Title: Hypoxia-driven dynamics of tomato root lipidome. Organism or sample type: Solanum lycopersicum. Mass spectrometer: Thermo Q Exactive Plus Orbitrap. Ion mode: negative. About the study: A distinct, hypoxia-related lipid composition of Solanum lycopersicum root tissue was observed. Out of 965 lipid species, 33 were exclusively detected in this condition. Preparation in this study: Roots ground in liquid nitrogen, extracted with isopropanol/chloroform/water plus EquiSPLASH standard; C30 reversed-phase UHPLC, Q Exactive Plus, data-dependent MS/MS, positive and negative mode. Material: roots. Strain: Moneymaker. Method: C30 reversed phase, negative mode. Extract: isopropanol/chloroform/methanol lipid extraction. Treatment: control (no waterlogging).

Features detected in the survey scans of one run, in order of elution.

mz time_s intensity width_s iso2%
428.130 201 6.2e4 16 -
101.932 203 5.0e5 32 -
116.924 203 8.8e4 11 -
425.258 206 1.1e5 13 -
484.332 208 4.8e5 16 -
478.294 208 2.0e5 17 -
219.068 208 2.0e5 13 -
257.212 208 1.2e5 22 -
634.267 208 7.8e4 11 -
102.940 208 5.5e4 24 -
295.228 210 3.8e5 17 -
221.182 211 5.0e5 19 -
219.280 211 2.1e5 10 -
113.023 211 1.5e5 21 -
146.930 211 1.1e5 137 -
144.979 211 7.8e4 34 -
779.407 211 5.7e4 18 -
128.927 213 1.4e5 55 -
204.151 213 6.2e4 11 -
219.156 213 5.9e4 13 -
163.896 214 3.8e5 21 -
821.418 214 3.6e5 25 -
197.807 214 2.8e5 13 -
195.810 214 2.0e5 10 -
718.430 214 1.6e5 16 -
277.875 214 1.4e5 16 -
205.839 214 1.1e5 14 -
199.804 214 1.1e5 13 -
207.836 214 1.1e5 13 -
319.817 214 1.0e5 13 -
153.868 214 1.0e5 11 -
155.865 214 8.1e4 13 -
231.884 214 7.4e4 14 -
163.921 214 6.9e4 135 -
469.284 214 6.6e4 16 -
279.872 214 6.5e4 14 -
225.897 214 5.6e4 32 -
196.854 214 5.3e4 21 -
136.890 216 3.8e5 25 -
219.186 216 2.6e5 16 -
219.282 216 1.9e5 8 -
524.299 216 1.7e5 19 -
179.891 216 1.7e5 24 -
135.894 216 1.5e5 16 -
219.184 216 1.5e5 18 -
279.072 216 1.4e5 22 -
165.893 216 1.2e5 13 -
170.832 216 1.0e5 11 -
115.961 216 7.9e4 13 -
183.897 216 7.8e4 41 -
165.836 216 7.7e4 11 -
163.839 216 7.3e4 14 -
112.998 216 6.9e4 35 -
257.819 216 6.7e4 11 -
312.769 216 6.4e4 13 -
172.829 216 5.6e4 14 -
504.310 217 5.6e4 13 -
219.164 219 3.1e5 21 -
219.071 219 2.0e5 13 -
293.870 219 1.6e5 32 28
537.328 219 1.3e5 11 -
557.359 219 1.2e5 18 -
580.362 219 1.2e5 14 -
321.814 219 8.2e4 13 -
713.396 219 8.2e4 27 -
168.835 219 7.8e4 13 -
132.899 219 7.8e4 22 -
630.378 219 7.0e4 10 -
137.891 219 6.0e4 18 -
215.868 219 6.0e4 18 -
100.925 221 5.1e5 13 -
409.236 221 1.2e5 58 -
332.827 221 1.2e5 48 -
144.916 221 1.0e5 51 -
112.980 221 9.1e4 36 -
219.277 221 9.1e4 5 -
322.798 221 7.3e4 21 -
112.981 221 7.2e4 33 -
257.909 222 3.0e5 119 -
112.945 222 9.6e4 18 -
144.866 222 7.8e4 11 -
203.883 222 5.6e4 152 -
119.931 227 6.6e4 66 -
100.925 229 4.6e5 12 -
193.931 230 6.4e4 39 -
200.851 234 1.8e5 129 -
557.359 234 8.8e4 15 -
304.899 236 1.7e5 131 -
418.876 236 7.0e4 34 -
201.849 236 5.7e4 20 -
305.897 236 5.6e4 36 -
194.929 237 1.2e5 462 -
371.886 239 6.5e4 33 -
339.233 243 9.5e4 22 -
144.917 243 8.7e4 56 -
115.915 247 1.5e5 36 -
188.100 247 1.2e5 5 -
139.002 247 8.6e4 190 -
111.007 247 6.3e4 68 -
490.786 247 6.2e4 64 -
112.998 247 5.3e4 11 -
342.855 249 2.9e5 425 -
113.023 249 1.6e5 16 -
115.959 249 1.3e5 22 -
112.980 249 9.6e4 25 -
244.849 249 9.5e4 108 -
144.978 249 8.9e4 16 -
301.904 249 8.2e4 119 -
793.423 249 7.9e4 18 -
116.968 249 6.3e4 49 -
158.967 249 6.1e4 37 -
383.223 249 5.7e4 9 -
144.917 252 1.1e5 22 -
160.892 252 1.1e5 86 -
115.916 252 9.1e4 15 -
835.434 253 4.9e5 17 14
130.928 253 3.0e5 142 -
115.915 253 1.2e5 33 -
423.143 253 1.0e5 21 -
228.853 253 6.0e4 50 -
193.931 253 5.3e4 35 -
112.946 256 7.3e4 35 -
148.938 259 1.2e5 207 -
112.998 259 5.5e4 7 -
422.140 260 3.7e5 21 -
377.143 260 1.7e5 21 -
406.145 261 6.8e4 20 -
100.925 265 4.9e5 43 -
372.125 265 2.1e5 21 -
327.127 265 1.7e5 21 -
144.979 266 7.4e4 9 -
143.936 269 5.6e4 172 -
115.915 271 1.3e5 39 -
115.880 271 1.1e5 18 -
115.960 271 9.9e4 19 -
144.917 271 9.6e4 32 -
139.002 271 8.7e4 109 -
112.980 271 8.0e4 37 -
737.397 273 2.1e5 16 -
417.876 273 1.9e5 98 -
144.980 273 6.5e4 13 -
738.400 277 8.8e4 16 -
551.344 281 6.0e4 10 -
115.878 285 1.2e5 16 -
144.866 285 7.6e4 85 -
371.886 285 6.4e4 52 -
117.918 286 5.2e5 21 -
213.918 286 1.8e5 37 -
116.924 286 9.7e4 171 -
197.856 286 8.9e4 125 -
100.925 287 4.4e5 14 -
213.910 287 1.8e5 123 -
112.980 290 7.4e4 18 -
849.449 292 1.9e5 12 15
115.959 293 1.1e5 29 -
144.978 293 7.5e4 29 -
568.362 295 3.0e5 27 -
249.978 295 9.8e4 127 -
158.892 295 7.2e4 63 -
694.431 298 7.6e4 24 -
112.980 300 7.9e4 24 -
115.925 302 9.0e4 74 -
355.286 302 8.1e4 16 -
115.879 305 1.2e5 9 -
480.310 307 3.5e5 12 -
285.244 307 1.2e5 12 -
115.916 308 1.3e5 47 -
144.917 308 9.7e4 48 -
112.998 311 5.5e4 21 -
100.925 313 4.6e5 35 -
131.914 313 3.1e5 55 -
116.968 313 6.3e4 49 -
115.961 314 1.1e5 22 -
144.980 314 6.8e4 21 -
130.928 315 3.0e5 59 -
341.857 315 2.7e5 430 -
340.860 315 1.3e5 115 -
115.880 315 1.1e5 18 -
112.946 315 9.8e4 14 -
134.926 315 8.8e4 36 -
606.378 315 7.5e4 30 -
158.911 315 6.6e4 14 -
144.867 315 5.8e4 16 -
116.887 315 5.5e4 13 -
115.915 317 1.3e5 30 -
144.917 317 9.4e4 45 -
144.917 317 6.7e4 12 -
113.023 319 2.0e5 33 -
779.407 321 2.2e5 13 13
158.980 321 8.3e4 34 -
498.970 321 6.5e4 21 -
158.981 323 1.2e5 21 -
408.161 323 1.1e5 18 -
422.162 323 6.9e4 18 -
248.960 324 1.1e5 21 -
496.973 324 7.2e4 21 -
159.038 326 7.9e4 38 -
112.945 327 1.2e5 27 -
115.878 327 1.2e5 20 -
437.206 329 5.2e4 28 -
